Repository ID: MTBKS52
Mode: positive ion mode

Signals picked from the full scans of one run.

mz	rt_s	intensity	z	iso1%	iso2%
143.967	1127	2.9e1	-	-	-
112.953	1127	7.1e0	-	-	-
101.965	1127	7.1e0	-	-	-
138.971	1127	4.1e0	-	-	-
258.889	1128	2.5e1	-	-	-
102.093	1128	7.1e0	-	-	-
116.960	1128	6.0e0	-	-	-
140.962	1128	6.1e0	-	-	-
270.858	1128	5.1e0	-	-	-
149.959	1129	5.1e0	-	-	-
182.986	1130	1.5e1	-	-	-
155.002	1130	7.4e0	-	-	-
124.947	1130	2.0e0	-	-	-
158.969	1130	7.5e1	-	-	-
116.952	1130	6.1e0	-	-	-
250.852	1130	5.1e0	-	-	-
149.041	1131	1.2e1	-	-	-
102.097	1131	6.1e0	-	-	-
130.972	1131	3.9e1	-	-	-
183.962	1131	2.0e0	-	-	-
143.962	1132	2.4e1	-	-	-
107.949	1133	2.1e1	-	-	-
158.966	1133	6.3e1	-	-	-
272.873	1133	3.0e0	-	-	-
303.096	1133	2.0e0	-	-	-
117.938	1134	3.9e1	-	-	-
137.964	1134	4.1e0	-	-	-
139.969	1135	1.8e1	-	-	-
142.980	1135	9.7e0	-	-	-
197.909	1135	4.1e0	-	-	-
512.818	1135	2.0e0	-	-	-
142.956	1136	1.3e1	-	-	-
115.958	1137	6.1e0	-	-	-
184.997	1137	5.9e0	-	-	-
118.942	1137	5.0e1	-	-	-
146.950	1137	1.5e1	-	-	-
107.953	1138	1.9e1	-	-	-
241.891	1138	1.1e1	-	-	-
103.951	1138	3.0e0	-	-	-
186.960	1139	2.3e1	-	-	-
100.934	1139	1.1e1	-	-	-
176.966	1139	3.1e0	-	-	-
193.059	1139	3.0e0	-	-	-
135.949	1139	4.2e1	-	-	-
303.882	1139	6.8e0	-	-	-
146.933	1140	1.4e1	-	-	-
107.945	1141	1.2e1	-	-	-
115.976	1141	3.0e0	-	-	-
237.970	1141	3.0e0	-	-	-
112.954	1142	8.1e0	-	-	-
139.030	1143	8.1e0	-	-	-
115.971	1143	6.1e0	-	-	-
137.964	1144	5.1e0	-	-	-
147.057	1145	5.1e0	-	-	-
193.906	1145	8.1e0	-	-	-
146.941	1146	2.0e1	-	-	-
100.930	1146	1.3e1	-	-	-
136.961	1146	5.1e0	-	-	-
128.958	1146	3.8e1	-	-	-
107.954	1147	2.8e1	-	-	-
149.954	1147	1.1e1	-	-	-
141.010	1147	4.1e0	-	-	-
182.961	1148	1.0e1	-	-	-
512.836	1148	5.1e0	-	-	-
117.932	1149	3.2e1	-	-	-
100.934	1149	1.1e1	-	-	-
158.962	1150	5.8e1	1	21	-
235.875	1150	4.2e0	-	-	-
118.945	1150	5.6e1	-	-	-
193.920	1151	1.0e1	-	-	-
391.266	1151	3.0e0	-	-	-
163.943	1152	2.2e1	-	-	-
112.959	1152	6.8e0	-	-	-
105.944	1152	5.5e0	-	-	-
146.929	1152	9.3e0	-	-	-
128.952	1153	3.7e1	-	-	-
142.966	1153	1.2e1	-	-	-
139.023	1155	7.1e0	-	-	-
119.943	1156	5.9e0	-	-	-
161.963	1156	3.0e0	-	-	-
111.039	1157	7.1e0	-	-	-
221.045	1157	4.1e0	-	-	-
145.936	1157	4.9e1	-	-	-
128.956	1158	3.6e1	-	-	-
146.943	1158	2.2e1	-	-	-
117.937	1158	4.3e1	-	-	-
159.964	1158	1.4e1	-	-	-
100.934	1159	1.1e1	-	-	-
101.043	1159	4.1e0	-	-	-
131.933	1160	5.0e0	-	-	-
136.952	1161	4.1e0	-	-	-
203.038	1161	4.1e0	-	-	-
103.955	1161	3.0e0	-	-	-
143.964	1161	2.3e1	-	-	-
128.952	1162	3.3e1	-	-	-
139.030	1163	9.1e0	-	-	-
112.963	1163	5.1e0	-	-	-
102.091	1164	7.1e0	-	-	-
116.951	1164	4.1e0	-	-	-
107.958	1164	2.0e1	1	15	-
114.965	1164	9.1e0	-	-	-
147.946	1165	5.1e0	-	-	-
